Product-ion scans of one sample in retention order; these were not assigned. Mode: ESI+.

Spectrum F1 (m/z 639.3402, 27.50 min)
m/z (Th)  Abund %
===================
165.029   79
166.032   22
297.121   21
298.124   28
353.183   52
354.187   100
355.189   82
527.220   32
583.283   66
639.343   25

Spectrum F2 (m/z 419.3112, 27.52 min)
m/z (Th)  Abund %
===================
109.100   8
115.074   10
117.068   24
123.116   8
149.021   78
153.052   27
265.249   8
365.314   10
383.327   27
401.336   100

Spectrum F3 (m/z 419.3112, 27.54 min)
m/z (Th)  Abund %
===================
127.114   17
148.991   5
275.122   28
293.241   15
383.353   9
401.353   100
402.313   7

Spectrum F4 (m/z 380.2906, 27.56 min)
m/z (Th)  Abund %
===================
212.104   2
268.166   16
324.228   12
380.290   100

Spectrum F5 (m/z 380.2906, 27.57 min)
m/z (Th)  Abund %
===================
212.044   7
268.143   100
324.203   67
362.196   3
363.198   6
380.286   77

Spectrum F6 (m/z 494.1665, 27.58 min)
m/z (Th)  Abund %
===================
104.106   40
133.084   29
184.070   38
320.325   32
321.331   56
322.333   51
339.342   27
340.343   35
478.061   100
479.056   91

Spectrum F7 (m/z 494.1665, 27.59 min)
m/z (Th)  Abund %
===================
339.405   17
340.423   10
434.128   10
435.531   6
445.168   10
449.271   31
459.499   9
475.382   100
476.350   79
477.428   27

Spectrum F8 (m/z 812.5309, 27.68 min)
m/z (Th)  Abund %
===================
207.893   83
605.580   100
627.665   58
645.745   8
714.633   45
725.560   81
727.354   15
752.439   12
753.523   16
794.629   13

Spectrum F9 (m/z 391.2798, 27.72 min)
m/z (Th)  Abund %
===================
113.100   31
148.981   81
166.966   21
251.083   8
261.080   20
279.134   100
373.342   7

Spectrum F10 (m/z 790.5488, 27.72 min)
m/z (Th)  Abund %
===================
184.071   100
185.075   9
186.075   8
193.114   6
219.233   6
364.828   7
547.593   8
605.539   11
682.161   6
731.248   6

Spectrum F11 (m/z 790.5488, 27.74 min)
m/z (Th)  Abund %
===================
184.064   9
221.163   7
484.362   6
591.382   8
605.551   100
711.375   7
716.523   5
731.612   18
772.564   21
773.678   14

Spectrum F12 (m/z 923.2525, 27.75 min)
m/z (Th)  Abund %
===================
299.022   10
304.936   6
315.053   10
333.028   6
437.028   8
477.059   100
493.090   94
495.069   6
511.099   8
923.251   5

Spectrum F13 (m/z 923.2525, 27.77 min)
m/z (Th)  Abund %
===================
477.133   12
493.082   100
493.992   4
923.259   43

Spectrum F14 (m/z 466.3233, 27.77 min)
m/z (Th)  Abund %
===================
155.008   4
294.312   100
312.322   35
392.287   10
448.312   10
466.322   8

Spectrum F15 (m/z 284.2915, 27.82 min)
m/z (Th)  Abund %
===================
137.064   8
175.147   7
220.203   8
224.048   11
226.258   9
238.232   7
242.011   9
249.309   10
266.206   100
267.185   77

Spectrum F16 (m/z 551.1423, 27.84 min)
m/z (Th)  Abund %
===================
120.981   3
138.991   10
184.071   12
299.018   5
373.105   2
477.059   21
493.090   71
511.099   7
551.142   100

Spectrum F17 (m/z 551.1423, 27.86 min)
m/z (Th)  Abund %
===================
184.016   9
491.311   3
493.145   100
494.168   13
532.463   5
533.604   8
551.140   99

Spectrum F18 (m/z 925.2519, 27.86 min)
m/z (Th)  Abund %
===================
317.051   3
477.059   4
478.062   5
479.057   37
493.090   10
494.094   12
495.088   100
513.098   8
925.251   40

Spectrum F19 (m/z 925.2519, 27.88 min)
m/z (Th)  Abund %
===================
477.083   5
478.098   3
479.051   12
493.087   28
494.127   37
495.066   100

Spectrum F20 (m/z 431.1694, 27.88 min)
m/z (Th)  Abund %
===================
98.983    10
147.115   10
148.118   12
161.034   100
162.037   41
179.044   33
180.048   15
225.005   16
243.015   12
312.294   9

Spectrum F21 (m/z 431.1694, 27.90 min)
m/z (Th)  Abund %
===================
161.063   48
161.980   22
225.030   39
312.325   29
318.994   28
320.010   44
320.930   32
321.934   21
375.131   39
376.132   100

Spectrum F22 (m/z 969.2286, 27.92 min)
m/z (Th)  Abund %
===================
537.051   18
538.081   22
539.070   100
969.238   5

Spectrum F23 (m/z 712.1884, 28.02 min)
m/z (Th)  Abund %
===================
574.676   14
627.155   24
652.406   27
653.424   44
654.461   24
670.549   15
685.173   100
693.453   21
694.527   43
695.303   20

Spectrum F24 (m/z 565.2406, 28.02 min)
m/z (Th)  Abund %
===================
147.115   19
159.078   20
215.140   43
223.049   90
271.202   29
279.111   35
321.025   18
377.087   47
453.117   20
565.240   100

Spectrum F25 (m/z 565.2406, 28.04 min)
m/z (Th)  Abund %
===================
215.119   8
271.176   5
279.042   13
335.128   17
371.030   14
453.143   12
509.180   100
546.650   5
547.370   11
548.377   5

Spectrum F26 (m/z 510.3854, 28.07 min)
m/z (Th)  Abund %
===================
104.106   100
124.998   3
184.071   18
510.384   42

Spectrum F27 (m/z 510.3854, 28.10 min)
m/z (Th)  Abund %
===================
104.090   56
426.098   14
449.373   57
450.256   17
451.221   22
452.153   17
455.209   16
492.378   64
493.359   100
501.806   16

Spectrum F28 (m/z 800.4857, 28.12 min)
m/z (Th)  Abund %
===================
184.032   95
591.687   31
592.523   55
593.748   81
615.702   100
659.728   34
697.290   34
740.398   39
741.600   51
783.051   40

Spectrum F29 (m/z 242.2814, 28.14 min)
m/z (Th)  Abund %
===================
168.180   17
183.178   13
186.069   18
188.119   14
196.175   40
197.090   18
206.207   22
210.093   24
224.150   51
225.207   100

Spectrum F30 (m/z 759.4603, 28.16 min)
m/z (Th)  Abund %
===================
184.003   23
217.133   9
219.121   23
468.232   29
524.269   100
629.659   14
630.346   56
686.390   22
741.458   9
742.451   15

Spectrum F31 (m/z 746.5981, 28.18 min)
m/z (Th)  Abund %
===================
183.977   100
339.292   5
463.338   3
547.406   6
605.622   21
661.304   7
686.272   3
728.395   9
729.398   10

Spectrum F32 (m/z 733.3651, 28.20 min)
m/z (Th)  Abund %
===================
183.970   100
185.149   7
604.235   37
648.324   9
673.365   8
674.791   7
677.404   9
698.476   10
715.576   17
716.443   11

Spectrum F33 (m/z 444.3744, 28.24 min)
m/z (Th)  Abund %
===================
310.323   3
311.296   100
312.099   9
325.315   12
347.128   4
370.391   4
384.198   5
385.289   12
426.326   20
427.346   17

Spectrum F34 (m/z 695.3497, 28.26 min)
m/z (Th)  Abund %
===================
184.179   52
425.185   21
576.225   20
597.615   40
635.502   31
637.537   41
639.375   32
659.299   24
677.413   100
678.640   43

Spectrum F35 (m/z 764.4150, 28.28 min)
m/z (Th)  Abund %
===================
184.071   3
219.171   10
242.075   3
285.081   5
327.163   2
328.086   13
518.254   2
546.249   34
736.418   7
764.414   100

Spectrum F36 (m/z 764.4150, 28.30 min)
m/z (Th)  Abund %
===================
285.099   6
328.100   13
546.245   100
547.220   17
579.628   4
708.384   3
736.425   25
737.409   6
746.406   5

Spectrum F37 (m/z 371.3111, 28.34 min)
m/z (Th)  Abund %
===================
129.035   18
146.990   20
195.079   10
241.118   21
259.146   78
283.108   6
294.989   8
329.000   52
353.247   100
354.983   55

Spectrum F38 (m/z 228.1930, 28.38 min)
m/z (Th)  Abund %
===================
175.098   33
193.080   84
210.148   15
211.121   100

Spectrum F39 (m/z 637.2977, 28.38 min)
m/z (Th)  Abund %
===================
184.071   3
337.019   4
353.183   2
393.082   11
449.142   6
469.112   3
525.172   22
581.235   61
637.297   100

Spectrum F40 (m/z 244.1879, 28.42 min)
m/z (Th)  Abund %
===================
95.084    18
97.100    40
107.084   18
111.079   11
111.116   10
121.100   27
163.146   100
181.156   70
198.183   9
227.161   13

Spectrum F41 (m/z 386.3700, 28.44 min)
m/z (Th)  Abund %
===================
118.084   4
283.254   5
297.242   4
297.273   9
310.305   11
311.081   9
324.319   10
325.325   100
354.296   37
368.309   8

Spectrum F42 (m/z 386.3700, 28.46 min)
m/z (Th)  Abund %
===================
213.209   7
310.367   8
325.362   76
326.401   16
327.224   13
340.799   13
351.397   7
354.319   49
368.308   100
369.334   21

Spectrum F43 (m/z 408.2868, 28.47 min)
m/z (Th)  Abund %
===================
95.084    37
107.084   20
109.100   41
121.100   30
123.115   31
135.115   28
136.041   100
137.131   16
149.131   41
163.146   16

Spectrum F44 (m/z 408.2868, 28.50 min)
m/z (Th)  Abund %
===================
135.974   100
149.035   25
163.090   22
203.171   23
217.229   30
221.087   22
273.204   91
305.198   37
362.355   22
391.277   47

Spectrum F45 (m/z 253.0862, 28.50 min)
m/z (Th)  Abund %
===================
95.084    14
108.925   68
109.100   14
116.966   56
132.961   23
168.982   100
193.000   13
195.033   48
229.920   78
239.915   19

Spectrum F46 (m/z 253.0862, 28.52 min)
m/z (Th)  Abund %
===================
59.065    26
169.146   9
175.005   9
192.957   30
195.044   65
197.191   8
207.219   12
211.097   64
217.268   14
235.242   100

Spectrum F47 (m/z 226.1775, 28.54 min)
m/z (Th)  Abund %
===================
173.120   27
191.105   32
208.123   100
209.083   63

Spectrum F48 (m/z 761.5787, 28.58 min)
m/z (Th)  Abund %
===================
184.024   100
184.983   13
219.178   7
524.509   4
525.424   8
526.385   4
576.463   11
632.359   8
743.602   9
744.615   6

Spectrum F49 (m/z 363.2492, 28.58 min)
m/z (Th)  Abund %
===================
109.100   8
123.116   6
138.999   10
149.021   100
251.043   8
251.122   38
271.960   6
313.284   7
322.850   21
332.842   6

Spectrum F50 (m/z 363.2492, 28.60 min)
m/z (Th)  Abund %
===================
99.071    15
148.944   28
247.002   100
265.141   11
345.319   12

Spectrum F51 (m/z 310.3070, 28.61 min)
m/z (Th)  Abund %
===================
309.323   4
310.134   1
310.164   1
310.185   1
310.221   2
310.259   2
310.307   100
310.362   1
310.376   1

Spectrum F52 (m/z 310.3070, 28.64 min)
m/z (Th)  Abund %
===================
128.988   11
238.224   11
250.121   10
251.008   9
252.172   12
269.063   9
274.269   12
275.108   10
292.283   100
293.170   57

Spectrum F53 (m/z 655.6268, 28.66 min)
m/z (Th)  Abund %
===================
370.426   4
371.250   6
543.154   14
579.340   5
595.342   11
597.478   6
598.252   13
599.254   100
637.401   11
638.423   79

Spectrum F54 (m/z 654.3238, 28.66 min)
m/z (Th)  Abund %
===================
329.092   5
330.095   4
370.181   4
409.058   4
541.149   9
542.152   28
597.211   14
598.214   100
637.296   6

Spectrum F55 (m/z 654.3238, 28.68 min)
m/z (Th)  Abund %
===================
369.143   9
370.213   12
448.271   5
542.163   11
597.258   15
598.213   100
636.287   5
637.324   38

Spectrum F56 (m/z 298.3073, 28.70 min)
m/z (Th)  Abund %
===================
155.084   13
199.194   15
221.195   14
238.038   25
239.185   17
252.238   50
256.142   12
270.252   41
280.270   100
281.213   66

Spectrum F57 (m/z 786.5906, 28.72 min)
m/z (Th)  Abund %
===================
183.987   100
601.667   7
726.475   12
727.522   3
768.738   4
769.534   4
786.599   22

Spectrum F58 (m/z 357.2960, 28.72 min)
m/z (Th)  Abund %
===================
115.038   23
227.922   12
237.918   5
265.938   4
267.964   31
279.952   3
287.003   6
298.843   5
316.854   100
326.849   30

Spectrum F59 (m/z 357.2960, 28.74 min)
m/z (Th)  Abund %
===================
114.969   42
133.001   23
227.109   20
243.257   4
245.074   100
265.305   8
283.183   7
285.315   4
339.264   38
340.108   7

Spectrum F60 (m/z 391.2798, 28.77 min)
m/z (Th)  Abund %
===================
113.063   22
148.914   81
166.980   16
251.002   5
261.056   28
279.071   100
373.358   6

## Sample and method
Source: Homo sapiens
MS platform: LTQ Orbitrap Velos
Sample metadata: method: lipidomics LC-MS/MS, positive mode, C18 column, LTQ Orbitrap Velos; strain: Calu-3; material: cultured lung cells, lipid extract; extract: MPLEx chloroform/methanol, organic phase (lipids); treatment: pandemic H1N1 influenza virus (Cal04); time: 0 h
Dataset: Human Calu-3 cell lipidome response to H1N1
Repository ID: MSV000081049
